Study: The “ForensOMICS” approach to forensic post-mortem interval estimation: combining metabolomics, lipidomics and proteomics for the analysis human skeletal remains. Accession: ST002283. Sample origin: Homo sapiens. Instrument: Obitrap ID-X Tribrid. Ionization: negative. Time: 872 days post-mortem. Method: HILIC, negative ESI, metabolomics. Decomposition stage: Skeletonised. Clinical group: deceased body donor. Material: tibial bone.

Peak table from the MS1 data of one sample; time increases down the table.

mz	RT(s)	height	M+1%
735.576	167	1.1e5	69
1105.881	167	9.2e4	-
871.700	167	9.0e4	64
462.320	167	8.8e4	-
456.376	167	6.0e4	-
598.502	167	5.5e4	-
512.176	167	4.5e4	-
707.562	167	4.4e4	-
369.336	167	4.4e4	-
383.315	168	2.7e5	-
374.130	168	1.8e5	-
383.290	168	1.7e5	-
975.782	168	1.4e5	73
1001.798	168	1.2e5	-
570.337	168	1.1e5	-
621.507	168	1.0e5	-
674.498	168	9.7e4	-
416.314	168	9.5e4	-
1161.939	168	9.5e4	-
430.297	168	9.3e4	-
1129.880	168	8.1e4	80
724.571	168	8.0e4	-
404.289	168	7.1e4	-
893.674	168	6.8e4	-
500.286	168	6.5e4	-
463.324	168	6.1e4	-
661.399	168	5.8e4	-
532.436	168	5.5e4	-
618.437	168	5.2e4	-
399.250	168	2.0e5	-
420.321	168	1.2e5	-
638.499	168	9.8e4	-
449.361	168	9.0e4	-
480.375	168	8.1e4	-
945.709	168	7.9e4	-
412.324	168	6.5e4	-
536.430	168	6.2e4	-
435.346	169	3.2e5	27
519.404	169	2.4e5	-
437.381	169	2.0e5	-
